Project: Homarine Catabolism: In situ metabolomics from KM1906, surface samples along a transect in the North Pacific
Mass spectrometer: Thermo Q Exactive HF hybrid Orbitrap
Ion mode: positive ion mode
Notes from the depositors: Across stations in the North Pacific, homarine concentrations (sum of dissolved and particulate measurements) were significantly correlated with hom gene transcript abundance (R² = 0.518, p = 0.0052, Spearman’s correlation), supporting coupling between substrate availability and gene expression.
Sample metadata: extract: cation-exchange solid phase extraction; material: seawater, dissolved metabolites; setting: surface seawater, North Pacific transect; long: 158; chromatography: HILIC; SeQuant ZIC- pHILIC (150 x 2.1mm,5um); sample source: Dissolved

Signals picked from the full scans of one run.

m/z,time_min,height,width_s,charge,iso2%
96.922,9.34,3.2e4,30,-,-
207.040,9.34,3.1e4,15,-,-
117.066,9.34,1.6e4,14,-,-
130.123,9.34,1.6e4,39,-,-
284.295,9.34,1.6e4,18,-,-
256.821,9.35,2.9e4,23,-,-
121.975,9.35,2.7e4,27,-,-
125.082,9.35,1.9e4,68,-,-
416.216,9.35,1.7e4,14,-,-
231.875,9.35,1.7e4,18,-,-
182.081,9.35,1.7e4,12,-,-
170.118,9.35,1.6e4,19,-,-
194.103,9.35,1.6e4,35,-,-
233.872,9.35,1.6e4,16,-,-
198.011,9.37,3.7e4,23,-,-
458.847,9.37,2.4e4,34,-,-
73.085,9.37,1.7e4,52,-,-
116.127,9.37,1.6e4,14,-,-
73.065,9.38,1.6e4,33,-,-
216.940,9.38,1.5e4,10,-,-
141.030,9.41,1.8e4,11,-,-
217.118,9.41,1.7e4,34,-,-
232.061,9.43,3.4e4,34,-,-
139.112,9.43,1.5e4,23,-,-
115.051,9.45,3.3e4,25,-,-
294.155,9.45,1.9e4,7,-,-
196.976,9.45,1.9e4,26,-,-
354.872,9.45,1.6e4,13,-,-
414.840,9.46,1.9e4,10,-,-
198.149,9.46,1.9e4,11,-,-
283.072,9.46,1.8e4,25,-,-
353.936,9.46,1.8e4,73,-,-
473.898,9.46,1.5e4,8,-,-
189.950,9.49,7.5e4,16,-,-
133.061,9.49,2.3e4,22,-,-
146.100,9.49,2.3e4,12,-,-
255.021,9.49,2.1e4,17,-,-
476.857,9.49,2.0e4,7,-,-
122.060,9.49,1.8e4,56,-,-
247.129,9.49,1.6e4,14,-,-
191.948,9.51,7.0e4,14,-,-
276.895,9.52,3.1e4,21,-,-
146.000,9.52,2.9e4,12,-,-
134.081,9.54,5.5e4,16,-,-
336.862,9.54,2.3e4,19,-,-
188.948,9.54,1.6e4,30,-,-
166.086,9.55,1.9e4,17,-,-
193.134,9.55,1.7e4,37,-,-
369.135,9.55,1.7e4,16,-,-
445.165,9.55,1.7e4,25,-,-
143.082,9.57,4.4e4,21,-,-
105.068,9.60,2.1e4,53,-,-
114.067,9.60,1.7e4,33,-,-
123.117,9.60,1.7e4,22,-,-
102.067,9.62,1.5e4,61,-,-
111.017,9.62,1.5e4,8,-,-
117.139,9.63,1.7e4,20,-,-
473.897,9.65,2.1e4,13,-,-
241.004,9.65,2.1e4,25,-,-
139.112,9.65,1.8e4,44,-,-
170.154,9.65,1.7e4,79,-,-
222.950,9.65,1.6e4,26,-,-
142.996,9.65,1.5e4,25,-,-
166.975,9.67,1.6e4,62,-,-
208.935,9.68,3.3e4,199,-,-
202.180,9.68,1.7e4,21,-,-
304.900,9.68,1.6e4,20,-,-
212.033,9.70,3.1e4,53,-,-
126.053,9.70,2.6e4,25,-,-
201.087,9.70,1.7e4,11,-,-
136.076,9.70,1.6e4,16,-,-
151.062,9.71,4.5e4,17,-,-
170.075,9.73,6.4e4,17,-,-
77.039,9.73,2.8e4,187,-,-
187.144,9.74,4.1e4,18,-,-
200.968,9.74,2.2e4,70,-,-
192.058,9.74,2.1e4,15,-,-
167.045,9.74,2.0e4,17,-,-
106.053,9.74,1.7e4,37,-,-
210.930,9.74,1.7e4,76,-,-
242.045,9.74,1.6e4,9,-,-
178.107,9.76,2.8e4,31,-,-
193.050,9.76,2.4e4,17,-,-
188.128,9.76,1.7e4,33,-,-
152.046,9.78,9.5e4,16,-,-
102.055,9.78,1.9e4,20,-,-
164.092,9.78,1.5e4,12,-,-
256.059,9.79,2.4e4,35,-,-
247.050,9.79,2.0e4,11,-,-
183.102,9.79,1.5e4,27,-,-
213.036,9.81,7.9e4,17,-,-
171.068,9.81,4.8e4,15,-,-
186.953,9.81,3.8e4,155,-,-
136.047,9.81,2.5e4,11,-,-
178.123,9.81,2.4e4,27,-,-
188.092,9.81,2.3e4,17,-,-
253.029,9.81,2.1e4,17,-,-
151.097,9.81,1.8e4,91,-,-
223.960,9.81,1.7e4,9,-,-
109.076,9.81,1.7e4,72,-,-
264.145,9.81,1.6e4,11,-,-
283.072,9.81,1.5e4,9,-,-
244.061,9.82,6.2e4,18,-,-
357.099,9.82,2.0e4,15,-,-
228.123,9.82,2.0e4,32,-,-
227.282,9.84,1.9e4,49,-,-
137.082,9.84,1.8e4,16,-,-
162.113,9.85,5.2e4,15,-,-
259.072,9.85,2.4e4,18,-,-
196.061,9.87,3.6e4,14,-,-
146.118,9.87,2.9e4,17,-,-
156.991,9.87,2.8e4,125,-,-
400.974,9.87,2.2e4,15,-,-
360.852,9.87,2.0e4,11,-,-
356.280,9.87,2.0e4,136,-,-
97.065,9.87,1.9e4,223,-,-
160.181,9.87,1.5e4,9,-,-
291.069,9.89,1.9e4,74,-,-
212.212,9.89,1.8e4,45,-,-
188.027,9.89,1.8e4,77,-,-
147.081,9.89,1.7e4,54,-,-
216.123,9.90,2.4e4,17,-,-
122.060,9.90,1.6e4,13,-,-
430.025,9.90,1.6e4,25,-,-
106.075,9.90,1.6e4,75,-,-
131.082,9.90,1.6e4,10,-,-
211.097,9.90,1.5e4,19,-,-
163.075,9.92,5.4e4,824,-,-
179.074,9.92,4.6e4,15,-,-
224.113,9.92,3.5e4,22,-,-
165.018,9.92,1.6e4,15,-,-
193.134,9.92,1.6e4,7,-,-
477.869,9.92,1.5e4,9,-,-
73.066,9.92,1.5e4,20,-,-
223.035,9.95,2.4e4,17,-,-
182.045,9.95,2.3e4,16,-,-
143.107,9.95,2.3e4,57,-,-
159.065,9.95,1.5e4,8,-,-
129.066,9.98,6.5e4,17,-,-
143.045,9.98,2.6e4,14,-,-
216.067,9.98,2.1e4,11,-,-
146.081,9.98,1.8e4,9,-,-
198.128,9.98,1.7e4,10,-,-
113.060,9.99,1.8e4,54,-,-
142.996,9.99,1.7e4,19,-,-
108.045,10.01,2.1e4,20,-,-
209.013,10.01,2.0e4,13,-,-
174.998,10.01,1.9e4,19,-,-
332.186,10.01,1.6e4,17,-,-
60.058,10.03,4.5e4,116,-,-
168.077,10.03,1.9e4,17,-,-
396.395,10.03,1.6e4,33,-,-
253.005,10.04,2.0e4,18,-,-
164.971,10.04,1.6e4,36,-,-
154.050,10.07,9.9e4,14,1,-
136.039,10.07,3.4e4,11,-,-
297.973,10.07,1.7e4,16,-,-
236.149,10.09,4.8e4,15,-,-
239.026,10.09,4.0e4,19,-,-
257.037,10.10,4.2e4,16,-,-
299.067,10.10,1.6e4,15,-,-
205.068,10.14,6.3e4,20,-,-
111.067,10.14,3.6e4,128,-,-
291.965,10.14,2.1e4,13,-,-
117.066,10.14,2.0e4,59,-,-
479.865,10.14,1.9e4,29,-,-
343.154,10.14,1.6e4,24,-,-
106.053,10.14,1.6e4,15,-,-
227.201,10.14,1.6e4,29,-,-
631.908,10.14,1.5e4,6,-,-
226.035,10.15,1.6e4,36,-,-
104.107,10.17,4.8e4,50,-,-
314.147,10.17,1.7e4,51,-,-
188.128,10.17,1.6e4,42,-,-
201.087,10.18,1.5e4,7,-,-
218.139,10.20,2.0e4,19,-,-
115.087,10.20,1.6e4,33,-,-
436.343,10.20,1.6e4,52,-,-
204.053,10.21,1.1e5,70,-,-
130.159,10.21,1.0e5,366,-,-
284.295,10.21,1.7e4,17,-,-
680.480,10.21,1.5e4,11,-,-
198.149,10.23,1.7e4,60,-,-
574.853,10.23,1.6e4,23,-,-
158.081,10.23,1.5e4,15,-,-
90.056,10.26,8.8e4,17,-,-
456.883,10.26,1.8e4,17,-,-
140.034,10.26,1.7e4,19,-,-
164.981,10.26,1.6e4,25,-,-
162.076,10.28,2.8e4,20,-,-
160.982,10.28,2.1e4,23,-,-
422.870,10.28,2.1e4,54,-,-
322.867,10.28,1.7e4,19,-,-
73.065,10.28,1.5e4,23,-,-
367.072,10.29,2.5e4,11,-,-
153.077,10.29,2.2e4,124,-,-
300.977,10.29,2.1e4,51,-,-
147.080,10.29,1.8e4,43,-,-
480.862,10.29,1.5e4,14,-,-
74.061,10.31,5.4e4,187,-,-
141.955,10.31,3.9e4,19,-,-
159.076,10.31,3.7e4,15,-,-
278.995,10.31,1.6e4,37,-,-
111.081,10.32,1.8e4,35,-,-
207.038,10.32,1.7e4,9,-,-
369.135,10.32,1.7e4,8,-,-
146.092,10.32,1.6e4,15,-,-
185.056,10.34,6.9e4,17,-,-
147.040,10.34,1.7e4,8,-,-
417.847,10.34,1.6e4,13,-,-
249.185,10.35,1.6e4,10,-,-
230.916,10.39,2.5e4,100,-,-
315.947,10.39,2.2e4,19,-,-
398.913,10.39,1.8e4,29,-,-
430.025,10.39,1.6e4,20,-,-
392.961,10.40,1.7e4,50,-,-
213.094,10.40,1.7e4,31,-,-
126.091,10.40,1.6e4,8,-,-
360.181,10.40,1.5e4,18,-,-
340.348,10.42,1.6e4,32,-,-
242.045,10.43,2.3e4,15,-,-
266.101,10.43,2.1e4,96,-,-
176.092,10.45,4.3e4,51,-,-
222.950,10.45,1.6e4,48,-,-
97.017,10.46,8.4e4,88,-,-
120.066,10.46,5.7e4,18,-,-
267.002,10.46,5.1e4,13,-,-
183.161,10.46,3.1e4,97,-,-
240.065,10.46,2.3e4,13,-,-
310.071,10.46,2.1e4,25,-,-
125.082,10.46,1.9e4,37,-,-
231.159,10.46,1.7e4,16,-,-
356.280,10.46,1.7e4,95,-,-
208.022,10.46,1.6e4,10,-,-
288.290,10.46,1.6e4,29,-,-
245.021,10.48,4.5e4,15,-,-
223.038,10.50,3.7e4,14,-,-
202.922,10.51,3.4e4,55,-,-
244.061,10.51,2.5e4,18,-,-
130.123,10.51,1.7e4,13,-,-
203.103,10.53,3.7e4,38,-,-
210.076,10.53,2.0e4,56,-,-
318.896,10.53,1.9e4,36,-,-
291.994,10.53,1.8e4,12,-,-
218.045,10.54,6.8e4,20,-,-
360.852,10.54,1.6e4,47,-,-
102.055,10.54,1.6e4,30,-,-
101.108,10.56,3.9e4,119,-,-
226.035,10.56,2.0e4,7,-,-
354.939,10.56,1.7e4,30,-,-
122.007,10.57,1.8e4,68,-,-
460.855,10.57,1.7e4,15,-,-
112.062,10.60,8.2e4,20,-,-
124.039,10.60,3.8e4,17,-,-
304.900,10.60,1.6e4,33,-,-
106.066,10.60,1.6e4,18,-,-
250.129,10.62,2.7e4,17,-,-
219.936,10.62,1.8e4,10,-,-
86.097,10.62,1.6e4,12,-,-
130.134,10.62,1.6e4,25,-,-
92.071,10.64,2.1e4,45,-,-
182.048,10.64,1.9e4,118,-,-
140.036,10.64,1.5e4,37,-,-
136.062,10.64,1.5e4,53,-,-
144.081,10.65,1.8e4,37,-,-
155.118,10.65,1.5e4,17,-,-
70.041,10.67,1.5e4,8,-,-
385.099,10.68,2.2e4,11,-,-
369.958,10.68,1.6e4,15,-,-
252.144,10.70,3.7e4,24,-,-
74.061,10.71,4.3e4,7,-,-
529.928,10.71,2.0e4,16,-,-
189.985,10.71,2.0e4,15,-,-
125.096,10.71,1.7e4,31,-,-
102.055,10.71,1.5e4,7,-,-
193.053,10.73,7.0e4,17,-,-
269.090,10.73,1.8e4,13,-,-
141.984,10.73,1.6e4,26,-,-
214.004,10.74,6.0e4,12,-,-
171.074,10.74,3.7e4,17,-,-
249.013,10.76,1.9e4,12,-,-
250.046,10.78,2.1e4,9,-,-
176.007,10.78,2.0e4,16,-,-
110.060,10.78,2.0e4,135,-,-
325.033,10.78,2.0e4,10,-,-
279.975,10.78,2.0e4,16,-,-
99.067,10.78,1.6e4,20,-,-
129.041,10.79,2.7e4,16,-,-
256.059,10.79,1.7e4,9,-,-
73.065,10.79,1.7e4,22,-,-
215.038,10.81,3.3e4,16,-,-
170.045,10.81,1.8e4,14,-,-
201.087,10.81,1.6e4,11,-,-
158.071,10.81,1.5e4,16,-,-
304.900,10.81,1.5e4,17,-,-
179.056,10.82,5.1e4,20,-,-
174.994,10.82,2.5e4,16,-,-
196.976,10.82,2.3e4,77,-,-
183.102,10.82,1.6e4,45,-,-
110.072,10.84,7.3e4,45,-,-
77.039,10.84,2.8e4,19,-,-
201.038,10.84,1.9e4,14,-,-
98.061,10.84,1.6e4,74,-,-
211.097,10.85,1.8e4,40,-,-
154.025,10.85,1.6e4,14,-,-
63.064,10.87,3.1e4,193,-,-
113.060,10.87,1.8e4,6,-,-
340.348,10.87,1.7e4,48,-,-
222.113,10.87,1.6e4,15,-,-
179.074,10.88,8.7e4,14,-,-
60.058,10.88,5.3e4,66,-,-
243.002,10.88,1.5e4,11,-,-
84.058,10.90,3.4e4,38,-,-
140.126,10.92,1.5e4,20,-,-
132.066,10.93,3.3e4,18,-,-
254.101,10.93,2.0e4,12,-,-
193.095,10.95,2.7e4,142,-,-
162.076,10.95,2.1e4,19,-,-
343.055,10.96,4.6e4,17,-,-
177.030,10.96,2.8e4,20,-,-
212.040,10.96,2.7e4,18,-,-
238.986,10.96,2.3e4,74,-,-
225.087,10.96,2.2e4,14,-,-
304.248,10.96,2.1e4,184,-,-
172.097,10.96,2.1e4,21,-,-
202.180,10.96,1.8e4,157,-,-
227.283,10.96,1.7e4,48,-,-
245.113,10.98,6.7e4,16,-,-
242.045,10.98,2.5e4,13,-,-
332.985,10.98,2.4e4,19,-,-
94.042,10.98,2.0e4,26,-,-
106.087,10.99,9.6e4,164,-,-
171.051,10.99,6.8e4,17,-,-
134.100,10.99,5.0e4,12,-,-
382.877,10.99,4.9e4,65,-,-
556.843,10.99,3.9e4,29,-,-
479.865,10.99,2.9e4,20,-,-
480.863,10.99,2.1e4,22,-,-
630.849,10.99,1.8e4,30,-,-
306.156,10.99,1.8e4,13,-,-
553.871,10.99,1.7e4,13,-,-
158.118,10.99,1.7e4,45,-,-
95.079,10.99,1.7e4,12,-,-
213.074,11.01,2.6e4,20,-,-
477.869,11.01,2.5e4,27,-,-
398.913,11.01,2.1e4,48,-,-
360.181,11.01,1.9e4,25,-,-
155.118,11.01,1.6e4,12,-,-
88.051,11.02,3.8e4,286,-,-
234.040,11.02,3.1e4,20,-,-
233.056,11.02,2.4e4,21,-,-
475.894,11.04,3.5e4,40,-,-
196.061,11.04,2.2e4,50,-,-
432.917,11.04,1.8e4,35,-,-
140.107,11.06,1.7e4,61,-,-
551.875,11.06,1.6e4,6,-,-
430.887,11.06,1.6e4,21,-,-
151.062,11.07,4.6e4,17,-,-
536.781,11.07,1.8e4,32,-,-
166.065,11.07,1.5e4,63,-,-
476.814,11.09,1.6e4,32,-,-
261.121,11.10,5.9e4,149,-,-
352.909,11.10,5.7e4,33,-,-
209.048,11.10,3.7e4,18,-,-
274.932,11.10,3.2e4,21,-,-
216.097,11.10,3.0e4,7,-,-
473.897,11.10,2.9e4,33,-,-
547.916,11.10,1.8e4,27,-,-
304.900,11.10,1.7e4,17,-,-
474.894,11.12,9.8e4,96,-,-
399.891,11.12,5.4e4,35,-,-
552.872,11.12,5.1e4,32,-,-
335.978,11.12,4.9e4,135,-,-
395.920,11.12,3.4e4,32,-,-
354.939,11.12,2.5e4,28,-,-
456.883,11.12,2.4e4,45,-,-
574.853,11.12,2.3e4,30,-,-
476.891,11.12,2.1e4,46,-,-
294.952,11.13,1.0e5,176,-,-
452.881,11.13,1.8e4,24,-,-
417.847,11.13,1.8e4,28,-,-
431.884,11.13,1.5e4,14,-,-
98.061,11.13,1.5e4,11,-,-
357.880,11.15,2.8e4,23,-,-
106.066,11.15,2.3e4,23,-,-
139.112,11.15,1.9e4,34,-,-
234.134,11.15,1.9e4,183,-,-
185.117,11.15,1.6e4,15,-,-
85.051,11.16,5.6e4,11,-,-
96.056,11.16,5.0e4,16,-,-
120.056,11.16,4.8e4,18,-,-
84.056,11.16,3.9e4,11,-,-
123.056,11.16,3.7e4,12,-,-
107.061,11.16,2.3e4,12,-,-
97.051,11.16,1.8e4,18,-,-
240.087,11.16,1.7e4,26,-,-
89.060,11.16,1.5e4,15,-,-
105.043,11.18,8.2e4,98,-,-
338.870,11.18,4.8e4,143,-,-
176.034,11.18,3.9e4,16,-,-
